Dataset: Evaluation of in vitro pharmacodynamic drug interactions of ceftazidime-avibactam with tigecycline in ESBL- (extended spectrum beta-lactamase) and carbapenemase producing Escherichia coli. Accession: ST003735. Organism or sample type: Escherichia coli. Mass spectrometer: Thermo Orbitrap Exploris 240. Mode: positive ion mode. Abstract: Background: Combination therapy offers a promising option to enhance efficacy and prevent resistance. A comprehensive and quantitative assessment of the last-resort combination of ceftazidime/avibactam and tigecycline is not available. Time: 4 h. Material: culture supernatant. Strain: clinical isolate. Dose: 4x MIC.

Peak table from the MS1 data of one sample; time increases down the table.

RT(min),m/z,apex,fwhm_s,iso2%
7.02,237.0867,6.5e6,10,-
7.02,451.2182,1.2e6,5,-
7.05,495.2443,1.9e6,6,-
7.05,73.0840,9.3e5,32,-
7.06,279.1371,6.3e6,7,5
7.06,281.1603,2.7e6,9,-
7.06,400.2185,2.0e6,9,94
7.06,507.2442,1.4e6,19,-
7.06,217.1180,1.2e6,16,-
7.06,431.2493,9.5e5,10,-
7.06,491.2526,7.6e5,6,-
7.06,177.1020,6.5e5,6,-
7.08,378.1689,4.0e6,5,-
7.08,409.2053,1.5e6,14,-
7.08,246.1445,1.2e6,7,-
7.08,509.2601,1.2e6,6,-
7.08,599.3388,1.1e6,13,-
7.08,374.1918,5.8e5,7,-
7.09,187.1075,3.2e6,24,-
7.09,267.1336,1.6e6,7,-
7.09,116.0876,8.5e5,15,-
7.09,317.1814,6.4e5,6,-
7.11,382.1968,4.9e6,8,4
7.11,459.2555,8.7e5,5,-
7.11,339.1658,8.1e5,7,-
7.11,229.1425,6.1e5,8,-
7.12,104.0527,1.9e6,9,-
7.12,477.2368,1.1e6,8,-
7.12,302.1819,1.0e6,6,-
7.12,470.2604,1.0e6,6,-
7.12,417.1799,9.8e5,6,-
7.12,566.2924,9.2e5,7,-
7.12,173.0918,8.7e5,8,-
7.12,310.1757,6.7e5,9,-
7.12,334.1968,6.4e5,7,-
7.14,358.1604,2.0e6,6,-
7.16,272.1966,7.0e6,7,-
7.16,399.2346,5.3e6,7,-
7.16,489.2547,1.1e6,18,-
7.17,513.2812,3.8e6,10,-
7.17,496.2871,1.9e6,9,-
7.17,371.2285,1.3e6,6,-
7.17,230.0921,1.2e6,11,-
7.17,356.1448,9.5e5,7,-
7.17,394.1968,6.1e5,5,-
7.17,483.2919,5.9e5,9,-
7.19,143.1177,2.4e6,8,-
7.19,463.2156,1.3e6,8,-
7.19,313.1213,1.3e6,6,-
7.19,321.1683,1.3e6,6,-
7.19,171.1126,1.2e6,7,-
7.19,288.1187,6.0e5,7,-
7.20,120.0653,2.1e6,73,-
7.20,523.2390,1.4e6,6,-
7.22,70.0638,3.3e6,6,-
7.23,557.2597,5.7e6,6,7
7.23,301.1153,1.0e6,6,-
7.23,622.3067,9.8e5,5,-
7.23,69.7839,8.0e5,6,-
7.23,60.0442,7.0e5,9,-
7.25,280.1310,2.5e6,6,-
7.25,219.1265,1.7e6,9,-
7.25,220.1307,1.3e6,8,-
7.25,74.0599,1.0e6,27,-
7.25,174.1316,8.0e5,11,-
7.25,60.0433,7.4e5,9,-
7.25,660.3223,6.7e5,5,-
7.25,219.1781,5.9e5,5,-
7.26,571.4167,3.1e6,7,-
7.26,568.2966,1.1e6,6,-
7.26,607.3075,9.3e5,5,-
7.26,71.0683,8.7e5,16,-
7.28,329.1815,6.1e6,6,-
7.28,447.2444,5.4e6,5,-
7.28,90.0548,2.5e6,23,-
7.28,692.3600,2.4e6,5,-
7.28,475.2393,8.3e5,6,-
7.29,260.1602,1.7e6,5,-
7.29,251.1136,1.4e6,6,-
7.29,400.2186,1.2e6,8,-
7.29,360.1540,9.4e5,7,-
7.29,305.1128,9.1e5,7,-
7.29,276.1339,7.6e5,5,-
7.29,146.0810,5.8e5,14,-
7.31,452.1901,3.8e6,6,-
7.31,626.3497,3.0e6,7,-
7.31,404.2265,1.6e6,6,-
7.31,527.2815,1.4e6,23,-
7.31,795.4707,1.2e6,5,-
7.31,302.1706,1.1e6,23,-
7.31,69.0697,1.0e6,7,-
7.31,358.2081,7.4e5,9,-
7.31,594.3600,6.8e5,5,-
7.33,272.1966,5.8e6,6,-
7.33,613.3658,3.0e6,6,-
7.33,219.1415,1.0e6,9,-
7.33,420.2003,7.0e5,5,-
7.33,291.1547,7.0e5,6,-
7.33,498.1383,6.9e5,6,-
7.33,685.4231,6.8e5,5,-
7.33,478.2864,6.6e5,6,-
7.34,304.1686,1.5e6,6,-
7.34,385.2191,1.3e6,6,-
7.34,468.2812,1.2e6,13,-
7.34,285.1013,1.1e6,7,-
7.34,303.2023,8.9e5,6,-
7.34,274.1759,7.7e5,10,-
7.36,283.1261,2.4e6,7,-
7.36,410.2029,1.7e6,6,-
7.36,357.2128,1.5e6,25,-
7.36,173.0919,1.3e6,6,-
7.36,428.2135,1.2e6,6,-
7.36,175.0897,1.1e6,6,-
7.36,373.2078,7.9e5,7,-
7.37,331.2084,1.2e6,6,-
7.39,330.0594,2.5e6,5,-
7.39,409.1713,2.1e6,11,-
7.39,225.1231,9.5e5,7,-
7.39,353.1815,6.5e5,7,-
7.39,347.1710,6.4e5,5,-
7.39,106.0497,6.4e5,17,-
7.39,499.2140,6.4e5,5,-
7.40,471.2555,3.2e6,13,8
7.40,401.2866,3.1e6,7,-
7.40,197.1283,2.5e6,8,-
7.40,526.3228,1.8e6,11,-
7.40,493.2376,1.4e6,6,-
7.40,404.1787,1.4e6,5,-
7.40,242.1496,1.1e6,5,-
7.40,475.2392,9.1e5,5,-
7.40,506.3330,8.2e5,5,-
7.40,500.3548,7.8e5,7,-
7.40,461.2601,7.1e5,5,-
7.42,371.2285,2.1e6,6,-
7.42,440.2136,1.4e6,6,-
7.42,313.1213,9.0e5,7,-
7.42,454.3018,8.9e5,20,-
7.42,612.3340,8.1e5,23,-
7.42,452.2132,6.8e5,7,-
7.43,460.3124,5.5e6,6,-
7.43,312.1527,2.6e6,5,-
7.43,132.0653,1.7e6,47,-
7.43,154.0861,9.7e5,9,-
7.43,387.1396,6.6e5,8,-
7.43,502.2864,6.0e5,7,-
7.45,581.3285,4.1e6,4,-
7.45,338.1707,3.2e6,7,-
7.45,299.1000,2.5e6,5,-
7.45,509.2114,2.3e6,6,-
7.45,489.3027,2.2e6,4,-
7.45,629.3281,1.2e6,4,-
7.45,271.1529,1.0e6,5,-
7.45,565.2375,6.4e5,5,-
7.45,425.1793,5.9e5,5,-
7.47,183.1126,6.7e6,5,-
7.47,201.1232,6.1e6,8,-
7.47,376.1267,2.9e6,5,-
7.47,400.2076,1.9e6,7,-
7.47,143.0813,1.4e6,8,-
7.47,373.2805,1.1e6,12,-
7.47,291.0738,9.3e5,4,-
7.47,275.1386,8.0e5,5,-
7.47,650.2898,7.9e5,5,-
7.47,396.1641,6.9e5,4,-
7.47,438.1745,6.7e5,4,-
7.48,452.1902,3.3e6,6,8
7.48,366.0825,2.8e6,3,-
7.48,74.0599,2.1e6,7,-
7.48,285.1012,1.2e6,6,-
7.48,219.1266,9.2e5,8,-
7.48,293.1625,7.3e5,4,-
7.48,411.2366,6.0e5,4,-
7.50,513.1718,5.2e6,4,-
7.50,622.1644,3.1e6,4,-
7.50,323.0571,2.9e6,5,-
7.50,265.0349,1.5e6,5,-
7.50,219.1403,1.1e6,6,-
7.50,490.1459,8.4e5,7,-
7.51,346.1969,2.3e6,6,-
7.51,147.0439,2.0e6,11,-
7.51,123.0439,1.8e6,11,-
7.51,521.1168,1.6e6,4,-
7.51,433.2190,1.5e6,7,-
7.51,514.0748,1.1e6,5,-
7.51,119.0489,1.1e6,12,-
7.51,714.1902,7.7e5,4,-
7.51,384.1528,5.8e5,6,-
7.53,136.0755,7.1e6,11,-
7.53,120.0806,2.2e6,7,-
7.53,210.0637,9.2e5,4,-
7.53,171.0746,7.1e5,11,-
7.54,420.1527,5.1e6,6,8
7.54,188.1011,2.7e6,11,-
7.54,333.0843,2.1e6,5,-
7.54,62.0599,1.1e6,8,-
7.54,284.1003,8.1e5,6,-
7.54,371.0403,7.6e5,5,-
7.54,477.0221,7.3e5,6,27
7.56,382.1371,5.0e6,5,6
7.56,555.1328,1.6e6,5,-
